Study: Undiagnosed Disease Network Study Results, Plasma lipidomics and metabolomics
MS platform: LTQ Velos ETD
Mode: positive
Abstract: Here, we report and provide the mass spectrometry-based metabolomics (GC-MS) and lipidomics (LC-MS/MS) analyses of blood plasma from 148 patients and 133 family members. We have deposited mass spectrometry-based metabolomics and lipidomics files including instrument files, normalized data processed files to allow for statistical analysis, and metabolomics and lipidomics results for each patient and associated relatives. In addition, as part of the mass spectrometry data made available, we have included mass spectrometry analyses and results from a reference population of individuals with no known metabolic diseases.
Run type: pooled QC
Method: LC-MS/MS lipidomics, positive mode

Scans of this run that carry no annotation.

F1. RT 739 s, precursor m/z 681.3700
262.297,8 | 379.289,4 | 409.301,4 | 423.302,5 | 425.311,4 | 437.403,6 | 481.461,5 | 493.317,4 | 500.537,32 | 501.592,9 | 518.629,8 | 551.402,7 | 593.438,4 | 607.486,4 | 621.404,42 | 622.409,100 | 625.330,10 | 637.518,4 | 639.455,14 | 662.647,5 | 663.591,11 | 672.479,7

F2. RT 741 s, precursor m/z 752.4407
390.295,15 | 409.274,15 | 453.353,15 | 466.303,17 | 480.412,15 | 524.440,15 | 538.280,14 | 621.420,48 | 622.452,43 | 631.207,21 | 651.399,14 | 662.596,16 | 664.452,35 | 676.670,19 | 678.447,28 | 689.627,14 | 692.428,25 | 693.462,24 | 717.610,34 | 733.599,37 | 734.579,100 | 735.641,64

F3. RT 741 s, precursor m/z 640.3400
283.328,8 | 433.120,7 | 434.175,16 | 436.353,3 | 510.367,3 | 552.402,4 | 579.571,3 | 580.423,4 | 582.409,4 | 584.369,9 | 605.390,7 | 622.346,20 | 623.468,100 | 631.682,4

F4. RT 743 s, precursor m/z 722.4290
184.035,6 | 404.214,6 | 478.362,5 | 479.421,5 | 531.206,8 | 546.520,6 | 549.123,9 | 592.246,24 | 601.344,7 | 621.373,7 | 634.380,7 | 637.205,5 | 646.649,6 | 648.479,8 | 661.594,11 | 662.388,18 | 664.519,9 | 687.487,14 | 690.673,6 | 703.608,13 | 704.571,52 | 705.493,100

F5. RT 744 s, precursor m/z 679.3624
320.092,30 | 345.278,30 | 351.162,32 | 379.391,33 | 419.485,27 | 421.262,41 | 435.352,52 | 449.509,52 | 467.338,46 | 475.417,29 | 535.380,27 | 591.489,100 | 619.522,60 | 621.465,37 | 623.593,54 | 635.580,32 | 643.447,34 | 649.865,49 | 651.162,44 | 653.550,57 | 661.883,62 | 662.759,64

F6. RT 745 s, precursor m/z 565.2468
215.231,3 | 241.239,4 | 271.261,10 | 279.198,4 | 335.125,16 | 453.211,7 | 509.178,100

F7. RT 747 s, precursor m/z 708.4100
392.151,13 | 462.212,17 | 523.367,16 | 535.512,15 | 575.348,18 | 577.694,17 | 578.352,41 | 587.029,17 | 606.568,16 | 621.378,33 | 631.581,15 | 634.509,25 | 647.657,18 | 648.529,60 | 649.654,29 | 650.550,36 | 671.596,14 | 672.864,22 | 673.547,25 | 689.745,20 | 690.648,100 | 691.509,78

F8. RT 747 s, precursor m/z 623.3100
147.117,9 | 148.120,6 | 189.164,3 | 223.051,2 | 239.046,2 | 244.997,10 | 246.001,2 | 295.109,3 | 296.112,4 | 321.027,4 | 322.033,2 | 377.091,7 | 378.094,6 | 433.153,43 | 434.157,69 | 435.160,14 | 566.252,4 | 623.316,100

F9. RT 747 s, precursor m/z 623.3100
215.167,4 | 216.175,4 | 241.178,5 | 242.189,6 | 243.187,4 | 271.205,9 | 272.192,10 | 273.230,4 | 279.095,4 | 335.103,8 | 336.172,9 | 337.154,7 | 433.129,5 | 434.145,6 | 509.226,6 | 510.225,21 | 511.222,26 | 565.605,10 | 566.319,50 | 567.273,100

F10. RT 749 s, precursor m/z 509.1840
223.046,16 | 279.109,9 | 323.265,4 | 379.270,4 | 397.116,7 | 421.353,4 | 449.352,7 | 451.326,4 | 453.125,100 | 463.313,3 | 490.461,6 | 491.329,22

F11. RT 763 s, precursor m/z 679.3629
405.306,13 | 421.265,13 | 433.369,12 | 435.272,12 | 447.337,12 | 465.311,11 | 475.298,13 | 489.313,12 | 491.269,17 | 519.330,10 | 549.340,42 | 565.433,11 | 579.288,17 | 591.191,23 | 603.463,14 | 617.652,13 | 619.375,51 | 621.432,27 | 623.504,12 | 633.374,10 | 661.345,100 | 662.532,77

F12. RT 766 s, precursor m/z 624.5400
133.054,5 | 177.106,5 | 221.146,5 | 273.210,9 | 283.271,4 | 327.175,52 | 467.359,100 | 606.625,4 | 607.558,23

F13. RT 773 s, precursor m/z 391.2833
97.113,9 | 99.003,17 | 113.022,51 | 114.098,18 | 123.058,8 | 148.973,99 | 150.009,47 | 157.037,17 | 167.034,23 | 167.969,9 | 171.063,7 | 261.188,8 | 262.120,24 | 279.140,46 | 280.112,100 | 305.301,7 | 332.257,9 | 356.312,8 | 357.169,17 | 373.302,10 | 374.287,67 | 375.203,73

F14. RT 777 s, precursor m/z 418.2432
71.091,7 | 127.064,55 | 141.117,5 | 149.093,9 | 195.159,5 | 261.179,6 | 275.121,64 | 279.194,6 | 289.167,6 | 293.229,47 | 307.202,7 | 319.025,6 | 331.317,9 | 359.239,15 | 361.187,8 | 363.213,23 | 373.337,9 | 375.221,7 | 383.198,11 | 384.198,10 | 401.333,100 | 402.189,23

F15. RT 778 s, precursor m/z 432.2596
123.111,6 | 127.079,6 | 141.155,7 | 191.159,6 | 289.241,7 | 303.302,6 | 312.309,7 | 319.214,8 | 320.952,7 | 323.097,7 | 345.328,8 | 373.167,22 | 375.282,16 | 377.298,7 | 387.312,10 | 389.249,9 | 397.375,16 | 398.277,7 | 414.506,8 | 415.359,100 | 416.257,89 | 424.688,7

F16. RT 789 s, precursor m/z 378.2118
95.058,7 | 97.046,26 | 98.967,32 | 109.062,6 | 111.036,12 | 113.063,23 | 115.032,23 | 123.126,14 | 125.106,6 | 141.124,17 | 142.115,8 | 155.098,7 | 157.098,25 | 230.912,8 | 248.122,19 | 318.185,12 | 319.285,6 | 343.158,8 | 359.258,9 | 360.254,56 | 361.174,42 | 378.208,100

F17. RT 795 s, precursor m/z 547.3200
255.142,6 | 343.311,5 | 361.209,6 | 389.368,5 | 417.189,30 | 433.319,5 | 447.294,5 | 459.325,13 | 460.827,7 | 471.322,9 | 473.227,6 | 487.314,24 | 489.366,20 | 501.435,7 | 503.400,8 | 511.334,8 | 512.303,14 | 528.545,16 | 529.480,100 | 530.382,50 | 538.285,7 | 538.995,7

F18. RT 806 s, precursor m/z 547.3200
403.248,6 | 415.225,5 | 417.310,15 | 433.342,4 | 445.297,7 | 459.131,15 | 470.448,6 | 471.451,4 | 473.356,5 | 485.436,8 | 487.380,13 | 489.355,14 | 501.442,5 | 503.255,9 | 510.808,5 | 511.498,7 | 512.304,10 | 515.461,6 | 528.480,10 | 529.415,100 | 530.356,39 | 538.569,5

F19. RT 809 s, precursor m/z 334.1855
97.104,42 | 99.051,18 | 101.104,28 | 109.083,19 | 111.079,13 | 113.144,20 | 115.122,24 | 125.089,9 | 141.095,11 | 149.027,15 | 155.195,10 | 157.044,18 | 167.093,33 | 169.119,20 | 171.179,29 | 215.132,15 | 271.147,10 | 289.065,11 | 299.181,20 | 306.142,15 | 316.223,76 | 317.166,100

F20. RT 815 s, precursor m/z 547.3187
279.301,5 | 319.149,4 | 341.345,4 | 389.313,4 | 417.219,21 | 431.367,6 | 433.318,5 | 447.253,5 | 459.392,11 | 470.291,4 | 473.372,8 | 487.262,22 | 489.375,15 | 501.548,5 | 503.428,7 | 511.508,9 | 512.296,11 | 515.360,6 | 528.422,11 | 529.471,100 | 530.373,51 | 538.739,8

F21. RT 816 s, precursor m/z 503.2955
177.159,3 | 285.241,3 | 311.217,2 | 355.225,3 | 371.284,5 | 373.121,6 | 403.325,3 | 415.290,7 | 426.270,3 | 429.276,3 | 443.321,8 | 445.340,11 | 447.277,3 | 457.242,3 | 459.270,4 | 468.287,4 | 471.482,2 | 484.666,8 | 485.412,45 | 486.340,32 | 494.751,6 | 503.298,100

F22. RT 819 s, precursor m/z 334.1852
99.120,15 | 109.077,21 | 111.137,8 | 113.150,17 | 115.099,26 | 123.141,16 | 139.110,10 | 149.159,17 | 155.141,12 | 157.132,16 | 167.055,10 | 169.144,17 | 171.146,43 | 204.149,11 | 215.211,18 | 259.192,8 | 274.136,10 | 276.121,11 | 298.255,8 | 299.097,15 | 316.211,81 | 317.217,100

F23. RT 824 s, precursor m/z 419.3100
85.094,26 | 113.101,6 | 123.087,3 | 127.125,71 | 141.184,7 | 148.990,10 | 261.100,10 | 273.331,4 | 275.069,100 | 279.226,3 | 289.063,7 | 293.137,30 | 307.291,3 | 331.200,5 | 359.112,9 | 361.147,7 | 363.195,9 | 373.335,4 | 383.268,6 | 384.186,4 | 401.195,41 | 402.256,16

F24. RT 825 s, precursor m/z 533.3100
327.270,6 | 343.245,6 | 347.298,8 | 385.327,6 | 403.321,16 | 419.149,6 | 431.324,7 | 433.406,6 | 445.290,16 | 457.333,7 | 459.413,9 | 471.416,7 | 473.309,24 | 475.164,17 | 487.400,6 | 489.263,7 | 497.446,20 | 498.434,8 | 515.347,100 | 516.321,38 | 521.775,8 | 524.844,39

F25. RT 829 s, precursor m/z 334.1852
97.107,23 | 99.104,12 | 101.100,20 | 109.077,14 | 111.111,18 | 113.128,18 | 123.149,15 | 125.156,8 | 131.146,7 | 141.117,7 | 149.104,14 | 155.181,8 | 157.133,20 | 167.198,10 | 169.142,25 | 171.132,19 | 215.191,23 | 274.192,10 | 292.188,12 | 299.174,15 | 316.187,68 | 317.170,100

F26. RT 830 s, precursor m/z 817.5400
184.073,4 | 283.018,100 | 535.471,27 | 557.453,5

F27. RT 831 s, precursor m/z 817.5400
282.988,100 | 535.532,31 | 557.497,32 | 575.535,5 | 687.487,6 | 757.463,4 | 799.472,6

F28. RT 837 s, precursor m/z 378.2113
97.121,28 | 99.071,50 | 101.113,37 | 111.083,39 | 115.152,28 | 123.139,22 | 125.164,12 | 137.110,15 | 141.082,38 | 142.051,9 | 153.164,9 | 157.159,41 | 159.011,11 | 171.061,13 | 231.156,10 | 248.144,38 | 318.306,20 | 327.308,8 | 342.399,14 | 343.207,20 | 360.219,100 | 361.261,84

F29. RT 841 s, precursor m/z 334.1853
85.078,8 | 99.059,14 | 101.115,29 | 111.039,13 | 113.099,21 | 123.133,16 | 131.101,9 | 141.151,12 | 149.090,20 | 155.115,15 | 157.163,17 | 167.188,18 | 169.168,34 | 171.064,36 | 204.219,11 | 215.274,15 | 225.124,8 | 274.269,16 | 298.228,8 | 299.107,12 | 316.247,58 | 317.267,100

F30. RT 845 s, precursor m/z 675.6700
184.073,100 | 185.077,30 | 186.077,13

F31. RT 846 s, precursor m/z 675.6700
184.008,54 | 185.081,19 | 186.062,11 | 338.364,100 | 545.328,7 | 615.374,5 | 617.458,3 | 657.499,23 | 658.477,10

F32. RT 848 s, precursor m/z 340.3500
91.049,1 | 97.101,2 | 112.015,1 | 112.120,1 | 114.091,2 | 122.105,1 | 129.109,2 | 138.134,1 | 145.140,1 | 150.135,1 | 205.002,1 | 281.128,1 | 303.301,1 | 305.311,10 | 316.799,1 | 323.321,13 | 340.353,100

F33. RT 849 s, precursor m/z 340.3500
270.258,3 | 305.335,43 | 322.305,15 | 323.333,100

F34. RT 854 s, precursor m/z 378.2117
97.063,45 | 101.080,27 | 109.121,18 | 113.128,46 | 114.137,22 | 115.047,45 | 123.106,25 | 131.123,10 | 137.173,16 | 139.119,11 | 141.161,38 | 142.080,9 | 155.133,17 | 157.080,50 | 159.118,10 | 248.235,31 | 290.313,11 | 318.250,29 | 342.169,10 | 343.213,18 | 360.372,100 | 361.256,95

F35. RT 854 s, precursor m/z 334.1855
97.034,19 | 109.132,10 | 113.050,15 | 115.096,16 | 125.102,10 | 127.170,6 | 149.147,15 | 155.117,6 | 157.138,19 | 167.120,11 | 169.167,22 | 171.128,23 | 182.889,6 | 204.262,13 | 215.267,16 | 274.142,13 | 276.220,6 | 288.128,6 | 299.233,18 | 306.246,7 | 316.232,74 | 317.249,100

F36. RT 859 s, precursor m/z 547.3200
255.112,5 | 262.285,16 | 269.164,5 | 305.234,5 | 340.944,5 | 343.262,7 | 403.310,6 | 417.197,17 | 447.373,7 | 459.278,13 | 471.377,5 | 473.256,5 | 485.464,8 | 487.130,20 | 489.283,17 | 503.215,9 | 511.456,9 | 512.371,13 | 528.528,28 | 529.458,100 | 530.339,44 | 538.533,11

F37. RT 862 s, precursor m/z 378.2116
95.133,28 | 97.067,42 | 99.053,71 | 101.118,18 | 109.143,11 | 111.144,24 | 113.060,26 | 115.128,41 | 123.040,38 | 139.104,10 | 141.165,25 | 155.135,12 | 157.056,46 | 171.128,11 | 248.139,42 | 318.096,25 | 320.300,11 | 343.192,23 | 359.336,14 | 360.292,100 | 361.300,100 | 369.251,12

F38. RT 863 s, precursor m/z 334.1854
109.108,23 | 111.121,17 | 113.114,25 | 115.135,22 | 139.094,13 | 141.078,17 | 149.137,23 | 157.149,23 | 167.158,12 | 169.186,19 | 171.209,26 | 187.102,9 | 204.237,11 | 215.175,24 | 267.203,11 | 270.745,9 | 274.180,11 | 275.153,11 | 298.250,15 | 299.060,10 | 316.205,68 | 317.235,100

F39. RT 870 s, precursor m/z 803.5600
90.123,3 | 184.073,18 | 219.174,100 | 220.178,71 | 221.180,15 | 636.854,3

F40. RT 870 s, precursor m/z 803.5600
203.232,6 | 204.154,3 | 219.172,100 | 220.152,73 | 221.134,18 | 729.790,5 | 730.556,11 | 784.557,4 | 785.794,24 | 786.598,65

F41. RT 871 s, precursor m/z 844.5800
184.172,19 | 264.193,50 | 267.210,25 | 395.210,28 | 502.534,39 | 520.599,67 | 590.939,17 | 597.217,18 | 628.863,35 | 641.427,18 | 650.956,18 | 714.544,45 | 724.613,100 | 732.657,37 | 783.993,26 | 785.557,64 | 786.293,26 | 791.580,28 | 809.714,21 | 814.340,35 | 826.135,69 | 826.839,54

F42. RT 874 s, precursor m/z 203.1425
97.123,7 | 133.046,14 | 143.121,70 | 145.107,13 | 159.069,9 | 161.135,100 | 161.989,50 | 175.160,80 | 185.239,56 | 187.178,8 | 188.218,27 | 194.175,6

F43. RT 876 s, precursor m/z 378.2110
109.113,12 | 111.135,22 | 113.106,33 | 115.117,43 | 123.136,24 | 125.144,8 | 132.105,8 | 139.140,8 | 141.058,34 | 155.088,12 | 157.205,34 | 159.142,12 | 171.177,10 | 248.211,33 | 290.205,13 | 301.294,10 | 318.290,13 | 335.331,9 | 342.122,9 | 343.142,17 | 360.312,100 | 361.219,77

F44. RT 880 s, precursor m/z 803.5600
203.146,5 | 204.200,3 | 219.138,100 | 220.125,74 | 221.140,17 | 729.582,4 | 730.518,14 | 784.802,7 | 785.893,24 | 786.561,65

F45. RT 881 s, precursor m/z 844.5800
184.148,14 | 295.160,12 | 459.238,11 | 486.429,13 | 520.666,16 | 568.531,12 | 599.301,12 | 614.524,17 | 656.411,15 | 714.461,32 | 715.667,12 | 740.606,16 | 767.768,12 | 768.489,14 | 770.612,19 | 784.414,77 | 786.091,20 | 791.578,14 | 800.599,15 | 809.156,27 | 826.508,100 | 827.355,37

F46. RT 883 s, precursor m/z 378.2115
97.089,38 | 99.045,97 | 111.121,30 | 113.052,41 | 115.067,58 | 123.122,41 | 131.131,11 | 137.078,16 | 139.070,10 | 141.043,24 | 142.101,15 | 155.178,10 | 157.149,45 | 169.190,11 | 171.183,10 | 248.226,33 | 290.278,10 | 318.318,21 | 320.320,14 | 343.164,36 | 360.308,100 | 361.226,96

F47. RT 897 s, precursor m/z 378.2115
99.069,66 | 101.061,34 | 111.142,15 | 113.127,34 | 115.153,44 | 123.098,27 | 131.164,12 | 137.073,16 | 139.117,12 | 141.130,29 | 142.165,15 | 157.139,52 | 169.185,10 | 195.243,22 | 248.162,42 | 318.293,38 | 332.356,13 | 336.303,13 | 342.956,36 | 359.321,12 | 360.403,100 | 361.319,79

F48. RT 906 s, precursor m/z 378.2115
99.068,36 | 101.067,15 | 111.064,27 | 113.036,37 | 115.069,41 | 123.116,29 | 137.146,11 | 139.092,12 | 141.071,34 | 142.144,10 | 155.162,11 | 157.140,39 | 231.201,9 | 248.170,37 | 290.290,14 | 318.104,19 | 319.182,12 | 320.307,11 | 343.185,10 | 359.379,10 | 360.278,100 | 361.188,91

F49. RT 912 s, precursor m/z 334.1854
97.125,41 | 99.063,19 | 101.137,29 | 109.041,13 | 111.152,11 | 113.131,21 | 115.056,31 | 123.010,11 | 149.118,15 | 157.140,21 | 167.106,9 | 169.136,26 | 171.175,29 | 215.182,25 | 241.242,9 | 274.135,12 | 276.172,13 | 288.174,10 | 298.241,9 | 299.183,9 | 316.179,70 | 317.081,100

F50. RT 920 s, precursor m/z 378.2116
83.110,13 | 97.116,44 | 99.060,82 | 101.090,39 | 109.123,25 | 111.126,20 | 113.107,52 | 115.061,55 | 123.101,34 | 125.092,12 | 141.028,36 | 142.110,18 | 155.063,14 | 157.018,49 | 231.086,16 | 248.086,48 | 318.074,26 | 342.155,13 | 343.163,22 | 359.437,17 | 360.314,100 | 361.237,99

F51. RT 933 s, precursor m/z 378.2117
85.034,12 | 95.115,12 | 99.124,68 | 101.139,25 | 111.111,20 | 113.043,53 | 115.039,37 | 123.094,29 | 125.089,11 | 141.108,41 | 155.158,12 | 157.053,38 | 231.208,15 | 248.191,52 | 316.383,11 | 318.160,11 | 320.265,10 | 334.196,12 | 343.242,18 | 360.241,85 | 361.220,100 | 369.421,56

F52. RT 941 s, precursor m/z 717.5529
184.020,100 | 593.536,3 | 699.494,23 | 700.526,5

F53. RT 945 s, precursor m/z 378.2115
97.126,39 | 99.041,53 | 101.140,21 | 111.040,22 | 113.144,31 | 115.107,57 | 123.160,31 | 137.078,23 | 141.180,23 | 142.117,18 | 155.116,11 | 157.058,51 | 171.191,11 | 231.197,12 | 248.197,49 | 311.344,17 | 318.231,14 | 332.191,14 | 342.182,11 | 343.255,15 | 360.267,100 | 361.252,90

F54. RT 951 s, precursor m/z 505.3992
295.293,2 | 319.348,3 | 321.262,4 | 333.272,2 | 335.247,2 | 389.330,2 | 405.208,2 | 417.378,4 | 429.223,2 | 431.284,2 | 443.310,2 | 445.327,9 | 447.287,4 | 459.363,5 | 461.314,5 | 469.406,4 | 470.409,4 | 473.334,3 | 487.331,46 | 488.335,21 | 496.805,6 | 505.396,100

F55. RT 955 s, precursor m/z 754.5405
184.079,100 | 569.658,34

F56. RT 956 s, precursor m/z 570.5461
135.088,15 | 137.143,11 | 149.182,11 | 225.250,100 | 271.259,14 | 328.395,36 | 496.589,33 | 513.533,18 | 514.353,74 | 553.470,30

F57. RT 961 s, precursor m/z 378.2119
101.073,24 | 111.128,19 | 113.037,33 | 125.141,8 | 131.126,8 | 137.038,9 | 141.148,25 | 142.139,9 | 155.165,11 | 157.180,31 | 171.105,10 | 248.193,37 | 290.233,8 | 318.274,20 | 332.414,10 | 342.193,11 | 343.204,19 | 349.266,17 | 350.271,12 | 359.403,12 | 360.314,100 | 361.239,75

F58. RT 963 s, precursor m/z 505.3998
197.120,5 | 291.241,5 | 300.210,5 | 342.209,4 | 375.305,5 | 389.330,5 | 405.230,5 | 415.407,4 | 417.276,9 | 427.027,5 | 431.438,10 | 443.456,6 | 445.441,18 | 446.194,7 | 447.314,18 | 459.470,11 | 461.426,5 | 469.558,13 | 470.281,11 | 487.413,100 | 488.345,40 | 496.666,9

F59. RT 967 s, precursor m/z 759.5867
281.108,26 | 282.073,14 | 341.142,14 | 429.080,23 | 430.171,16 | 431.178,16 | 503.551,14 | 504.224,26 | 571.054,23 | 572.867,22 | 618.801,21 | 629.420,49 | 635.540,35 | 665.561,14 | 671.608,16 | 699.579,60 | 700.582,36 | 701.524,48 | 724.526,15 | 729.554,33 | 741.614,100 | 742.701,26

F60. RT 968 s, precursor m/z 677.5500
184.073,100 | 185.077,29 | 186.077,12
